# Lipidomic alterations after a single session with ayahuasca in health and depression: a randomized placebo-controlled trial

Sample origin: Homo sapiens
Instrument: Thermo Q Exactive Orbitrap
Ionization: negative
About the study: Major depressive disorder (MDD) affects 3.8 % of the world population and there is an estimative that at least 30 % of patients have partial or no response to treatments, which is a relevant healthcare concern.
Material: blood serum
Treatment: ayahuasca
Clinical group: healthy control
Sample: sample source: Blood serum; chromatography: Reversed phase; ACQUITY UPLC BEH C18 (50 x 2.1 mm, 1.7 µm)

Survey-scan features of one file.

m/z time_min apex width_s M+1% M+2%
345.0345 13.51 4.0e5 15 - -
425.0403 13.51 2.9e5 9 - -
779.9922 13.51 2.8e5 11 - -
409.1636 13.51 2.3e5 17 - -
375.1662 13.51 1.8e5 12 - -
264.1608 13.51 1.6e5 6 - -
376.9872 13.53 3.8e5 12 - -
194.9280 13.53 1.8e5 5 - -
538.2502 13.53 1.6e5 7 - -
433.2082 13.53 1.5e5 14 - -
344.0384 13.54 3.6e5 12 - -
855.9785 13.54 2.2e5 6 - -
343.1762 13.54 2.1e5 10 - -
373.2234 13.54 1.7e5 5 - -
411.1793 13.54 1.6e5 11 - -
449.0979 13.54 1.3e5 14 - -
287.0447 13.55 3.9e5 37 - -
502.0284 13.55 2.6e5 10 - -
534.9855 13.55 2.3e5 15 - -
773.9765 13.55 2.3e5 14 - -
313.1295 13.55 2.0e5 12 - -
447.2235 13.55 1.9e5 12 - -
255.1238 13.55 1.4e5 10 - -
353.1374 13.55 1.3e5 4 - -
508.2400 13.56 3.2e5 7 - -
478.2297 13.56 2.7e5 9 - -
415.2337 13.56 2.6e5 17 - -
375.2390 13.56 2.5e5 6 - -
389.2182 13.56 2.4e5 8 - -
185.0278 13.56 2.3e5 5 - -
259.1553 13.56 2.3e5 12 - -
145.0869 13.56 2.3e5 12 - -
433.2444 13.56 2.2e5 11 - -
475.2909 13.56 2.0e5 10 - -
391.1975 13.56 1.9e5 11 - -
361.1869 13.56 1.8e5 6 - -
224.0229 13.56 1.7e5 7 - -
525.2475 13.56 1.6e5 8 - -
347.1710 13.56 1.6e5 14 - -
509.2524 13.57 3.7e5 6 - -
552.2661 13.57 3.6e5 9 - -
429.2494 13.57 3.5e5 24 - -
494.2244 13.57 3.5e5 5 - -
536.2718 13.57 3.4e5 4 - -
489.2701 13.57 3.2e5 6 - -
594.3135 13.57 3.2e5 4 - -
503.2864 13.57 3.0e5 15 - -
554.2815 13.57 3.0e5 3 - -
492.2454 13.57 2.9e5 8 - -
473.2757 13.57 2.9e5 4 - -
459.2603 13.57 2.8e5 13 - -
467.2053 13.57 2.8e5 8 - -
234.9756 13.57 2.5e5 25 - -
371.2074 13.57 2.4e5 11 - -
421.0508 13.57 2.4e5 14 - -
375.2024 13.57 2.4e5 11 - -
423.1792 13.57 2.3e5 11 - -
445.2442 13.57 2.2e5 17 - -
379.1976 13.57 2.2e5 8 - -
459.2237 13.57 2.1e5 11 - -
461.2758 13.57 2.1e5 10 - -
403.2337 13.57 2.1e5 9 - -
379.1526 13.57 2.0e5 7 - -
517.3013 13.57 2.0e5 5 - -
540.2657 13.57 2.0e5 6 - -
547.3118 13.57 2.0e5 7 - -
475.2547 13.57 1.9e5 8 - -
415.1973 13.57 1.9e5 5 - -
333.1920 13.57 1.8e5 7 - -
229.1442 13.57 1.7e5 15 - -
217.1079 13.57 1.6e5 12 - -
204.9934 13.57 1.6e5 19 - -
455.2055 13.57 1.5e5 7 - -
387.1663 13.57 1.5e5 12 - -
445.2081 13.57 1.4e5 7 - -
385.1868 13.57 1.4e5 5 - -
531.3168 13.59 1.5e5 10 - -
213.1136 13.59 1.4e5 7 - -
461.2392 13.60 2.2e5 9 - -
331.1764 13.60 2.1e5 12 - -
285.2072 13.60 1.2e5 5 - -
125.0971 13.61 2.3e5 12 - -
127.9965 13.61 1.6e5 10 - -
315.1812 13.61 1.6e5 12 - -
264.1606 13.61 1.4e5 3 - -
451.0439 13.61 1.3e5 7 - -
220.0105 13.62 2.2e5 11 - -
201.0159 13.62 1.9e5 9 - -
340.2032 13.62 1.9e5 4 - -
399.2384 13.62 1.2e5 6 - -
214.1534 13.62 9.3e4 7 - -
457.2806 13.63 1.8e5 10 - -
209.0043 13.63 1.6e5 10 - -
712.9612 13.65 1.5e5 6 - -
212.1292 13.65 1.3e5 13 - -
141.0086 13.65 1.1e5 7 - -
275.1502 13.66 2.3e5 12 - -
403.1972 13.66 2.0e5 10 - -
496.2398 13.66 1.6e5 4 - -
353.1372 13.66 1.4e5 4 - -
287.1137 13.66 1.4e5 7 - -
443.2287 13.66 1.4e5 4 - -
367.0291 13.68 1.3e5 5 - -
146.9690 13.68 9.8e4 7 - -
141.0241 13.70 3.1e5 8 - -
136.8630 13.70 3.1e5 14 - -
125.9000 13.70 2.6e5 10 - -
238.9891 13.70 1.3e5 7 - -
216.9827 13.71 1.5e5 5 - -
636.9749 13.71 7.5e4 6 - -
173.0818 13.72 2.7e5 6 - -
247.0136 13.72 2.3e5 7 - -
283.1550 13.72 8.5e4 8 - -
141.0227 13.73 3.1e5 8 - -
113.0245 13.73 1.1e5 10 - -
267.2331 13.73 6.7e4 5 - -
174.0018 13.75 2.6e5 6 - -
217.0913 13.75 1.8e5 5 - -
127.8972 13.75 1.7e5 9 - -
171.0274 13.75 1.6e5 8 - -
313.1294 13.75 1.1e5 6 - -
358.9345 13.76 3.9e5 4 - -
352.9173 13.76 3.7e5 5 - -
117.0194 13.76 2.4e5 6 - -
127.0765 13.76 1.2e5 6 - -
283.2281 13.76 9.7e4 10 - -
230.0281 13.76 9.0e4 7 - -
434.9198 13.77 2.4e5 6 - -
282.9481 13.77 2.0e5 7 - -
178.9506 13.77 1.8e5 7 - -
516.9225 13.77 1.7e5 5 - -
440.9371 13.77 1.4e5 5 - -
216.9096 13.77 1.3e5 4 - -
157.9941 13.77 6.9e4 7 - -
141.0118 13.78 2.4e5 17 - -
187.0612 13.78 9.1e4 4 - -
413.2184 13.78 8.7e4 7 - -
178.9631 13.80 2.7e5 7 - -
141.0122 13.80 1.3e5 7 - -
213.0155 13.80 9.8e4 6 - -
336.8591 13.80 7.5e4 4 - -
197.9631 13.81 2.2e5 7 - -
540.3216 13.82 1.4e5 3 - -
225.7959 13.83 9.4e4 8 - -
285.2709 13.83 7.1e4 11 - -
290.1693 13.83 6.8e4 8 - -
212.8348 13.83 6.7e4 7 - -
184.0979 13.83 6.6e4 7 - -
148.9701 13.84 2.2e5 9 - -
197.0205 13.84 7.3e4 9 - -
198.1135 13.84 6.8e4 4 - -
287.1138 13.86 7.1e4 7 - -
412.8953 13.87 8.2e4 6 - -
253.1081 13.88 7.2e4 8 - -
